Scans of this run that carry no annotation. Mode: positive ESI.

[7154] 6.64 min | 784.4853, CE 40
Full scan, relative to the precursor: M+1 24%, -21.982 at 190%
strong (>30%): 124.9375 184.0734 461.2033 784.4798
medium (5-30%): 86.0968 124.9997 142.9478 146.9817 198.9745 214.9214 462.2057
weak (<5%): 60.0814 214.8997 262.2735 300.9459 346.2725 430.2064 448.2196 473.1909 479.2153 601.5132 725.4960

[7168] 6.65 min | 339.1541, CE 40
strong (>30%): 62.9824 339.1524
medium (5-30%): 163.0096 181.0207 217.2225 307.1879 311.0467
weak (<5%): 69.0705 70.9809 77.9692 81.0702 95.0856 107.0850 109.0651 109.1012 111.0803 123.1156 127.0745 148.9939 266.1241 293.0371 329.0564

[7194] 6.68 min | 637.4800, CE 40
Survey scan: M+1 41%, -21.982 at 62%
strong (>30%): 637.4821
medium (5-30%): 300.9646
weak (<5%): 140.1205 283.1803 314.1132 357.2404

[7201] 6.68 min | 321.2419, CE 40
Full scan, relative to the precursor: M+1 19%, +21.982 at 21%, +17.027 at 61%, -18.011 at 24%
strong (>30%): 321.2404
medium (5-30%): 56.9654 69.0704 70.9808 81.0705 84.9601 93.0701 95.0494 95.0859 107.0856 109.0648 109.1014 111.0804 121.1009 123.1167 193.0181 211.0281 255.0173 257.2661 261.1153 300.9716 303.2321

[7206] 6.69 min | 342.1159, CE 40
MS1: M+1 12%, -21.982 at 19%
strong (>30%): 342.1159
weak (<5%): 56.9655 58.0658 84.9602 90.9767 93.0178 125.9106 181.0497 186.0168 215.1968 215.2236 229.2187 283.2617 297.0343 300.1668 300.9625 311.1541 315.1108

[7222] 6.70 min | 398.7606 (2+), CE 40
strong (>30%): 86.0969 119.0857 120.0891 213.6173 319.1943 337.2051 478.3287
medium (5-30%): 56.9656 64.9780 71.0735 124.9999 163.0162 184.0735 213.6435 262.9232 300.9763 313.2058 320.1981 321.2088 338.2094 339.2210 479.3316

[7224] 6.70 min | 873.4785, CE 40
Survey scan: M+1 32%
strong (>30%): 136.9310 154.9414 172.9528 300.9646 316.9938 873.4794
medium (5-30%): 95.0857 129.1478 276.9036 298.9836 313.2713 319.1937 337.2040

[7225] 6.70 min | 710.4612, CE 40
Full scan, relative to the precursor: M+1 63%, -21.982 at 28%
strong (>30%): 220.2020 281.1006 300.9678 437.1911 625.3438
medium (5-30%): 135.0586

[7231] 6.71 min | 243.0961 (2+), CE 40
strong (>30%): 107.0858 135.0804 160.0463 169.0516 227.0830
medium (5-30%): 56.9655 98.9758 110.9757 114.0335 119.0857 128.9860 136.0840 140.9859 147.0385 155.0016 158.9968 160.5480 169.5533 173.0122 176.0594 227.5847 236.0882

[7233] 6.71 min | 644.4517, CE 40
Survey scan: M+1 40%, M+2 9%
strong (>30%): 230.2479
medium (5-30%): 214.0546 214.0812 300.9671
weak (<5%): 57.0706 62.0607 139.9126 167.9225 177.7963 212.2377 231.2512 292.2169 630.3713

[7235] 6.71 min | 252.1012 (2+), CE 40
strong (>30%): 135.0804 213.6618
medium (5-30%): 62.4330 90.9768 94.8760 107.0855 119.0861 136.0849 160.0464 169.0514 178.9321 184.8885 227.0831 236.0896 236.5882 237.1224 243.0961 268.4457 300.9411 300.9828 433.9116
weak (<5%): 117.0581

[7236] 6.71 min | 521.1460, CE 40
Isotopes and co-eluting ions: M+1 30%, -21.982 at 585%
strong (>30%): 521.1454
medium (5-30%): 166.9626 192.9785 210.9891 377.1717
weak (<5%): 56.9654 57.9027 57.9063 64.9780 98.9756 104.1069 124.9520 124.9910 143.0015 146.9722 161.0121 164.9839 184.0739 184.9736 243.0308 261.0411 300.9690

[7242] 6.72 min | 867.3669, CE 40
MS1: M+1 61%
strong (>30%): 217.9135 300.9466 350.4300 453.1649 501.8621 546.3723

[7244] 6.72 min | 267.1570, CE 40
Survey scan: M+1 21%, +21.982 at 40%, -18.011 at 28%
strong (>30%): 239.0592 267.1559
medium (5-30%): 56.9656 221.0491 257.0700
weak (<5%): 57.0706 69.0705 84.9601 93.0698 95.0857 105.0697 107.0493 107.0854 121.0651 135.0802 136.0617 147.9835 165.9940 235.1661 240.0633 253.0747 262.0735

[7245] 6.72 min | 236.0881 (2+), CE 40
strong (>30%): 135.0807 216.4345 223.0640
medium (5-30%): 62.3762 70.9809 73.0474 86.0969 87.1001 90.9768 91.0575 107.0524 107.0860 149.0235 163.0394 169.0522 207.0335 207.0680 209.1184 221.1280 225.0793 236.0906 300.9563

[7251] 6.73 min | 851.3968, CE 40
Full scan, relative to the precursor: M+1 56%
strong (>30%): 213.7636 437.1931
medium (5-30%): 250.1604 300.9504 554.4047 643.3378

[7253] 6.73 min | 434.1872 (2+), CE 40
strong (>30%): 119.0857 166.0387 233.0751 300.1119 367.1483
medium (5-30%): 69.0342 98.9758 120.0891 122.0124 124.9912 135.0806 143.0016 144.0256 169.0517 185.0123 203.0229 213.9082 227.0831 233.5769 300.6136 367.6501
weak (<5%): 107.0859

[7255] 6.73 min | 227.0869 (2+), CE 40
strong (>30%): 90.9771
medium (5-30%): 56.9656 98.9758 107.0860 135.0806 158.9643 160.0465 169.0517
weak (<5%): 57.0343 84.9603 110.9757 114.0335 116.9862 128.9861 143.0015 147.0386 155.0017 158.9959 173.0122 176.0596 203.0233 300.9698

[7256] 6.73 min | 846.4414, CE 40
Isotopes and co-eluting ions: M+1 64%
strong (>30%): 216.9725
medium (5-30%): 70.9873 119.0853 300.9639 413.7422 523.1688 571.6722

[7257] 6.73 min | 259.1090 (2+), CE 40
strong (>30%): 107.0859 135.0805 160.0464 169.0517 227.0830 236.0883
medium (5-30%): 56.9656 98.9758 110.9757 119.0857 128.9861 140.9860 147.0387 155.0018 158.9966 169.5534 173.0123 176.0596 227.5849 236.5901 243.0962 245.0938

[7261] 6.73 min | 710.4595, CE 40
strong (>30%): 64.9780 132.8537 300.9681 366.9139 435.7235 437.1946 671.1486

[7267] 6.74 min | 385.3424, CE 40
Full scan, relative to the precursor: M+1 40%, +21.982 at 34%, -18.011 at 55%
strong (>30%): 72.0814 350.3059 367.3320 385.3467
medium (5-30%): 55.0549 67.0548 69.0705 81.0702 95.0859 109.1009 119.0855 121.1011 135.1160 300.9450 300.9848 351.3093 368.3370
weak (<5%): 83.0858 93.0703 107.0856 208.0986 368.1692

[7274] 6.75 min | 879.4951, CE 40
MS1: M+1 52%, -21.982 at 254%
strong (>30%): 286.9903 879.4973
medium (5-30%): 124.9379 268.9799 461.2036
weak (<5%): 127.8255 142.9483 283.0191 287.9957 300.9717 305.0005 325.2092 437.2040 650.1890 776.6319

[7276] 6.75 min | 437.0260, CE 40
strong (>30%): 216.3010 303.1202

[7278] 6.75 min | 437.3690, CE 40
strong (>30%): 214.6342 214.6606 303.1196

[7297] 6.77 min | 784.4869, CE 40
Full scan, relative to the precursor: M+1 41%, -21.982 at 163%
strong (>30%): 124.9377 184.0736 461.2041 784.4789
medium (5-30%): 86.0969 125.0000 142.9483 146.9812 462.2099
weak (<5%): 60.0814 136.9309 154.9407 198.9737 300.9434 300.9821 346.2689 430.2065 448.2159 461.1296 461.2816 479.2131 601.5032

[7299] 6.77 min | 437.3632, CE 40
strong (>30%): 215.4944 303.1201

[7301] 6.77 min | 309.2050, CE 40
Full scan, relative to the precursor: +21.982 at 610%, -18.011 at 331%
strong (>30%): 309.2047
medium (5-30%): 55.0549 57.0706 67.0551 69.0707 79.0549 81.0705 85.0654 93.0705 95.0860 107.0859 119.0860 135.0809 207.1400 214.1679 214.1940 277.1794 291.1950 292.2292 300.9812
weak (<5%): 91.0547 273.1863

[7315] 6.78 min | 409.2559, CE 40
strong (>30%): 409.2547
weak (<5%): 90.9769 215.9533 289.1045 300.9522 317.1777 377.2289

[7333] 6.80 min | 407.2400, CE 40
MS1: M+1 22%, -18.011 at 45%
strong (>30%): 407.2404
weak (<5%): 67.0543 70.0657 81.0703 86.0967 107.0857 125.0002 135.0028 272.1459 300.9659 347.2580 375.2136 386.7153 388.4345

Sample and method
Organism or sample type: Triticum aestivum
Acquired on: Thermo Q Exactive HF-X Orbitrap
Sample: strain: Zhengmai 7698; extract: 80% methanol; method: positive polarity, C18; material: grain; sample source: wheat grains; chromatography: Reversed phase; Thermo Hypersil GOLD C18 (100 x 2.1mm, 1.9um)
Study: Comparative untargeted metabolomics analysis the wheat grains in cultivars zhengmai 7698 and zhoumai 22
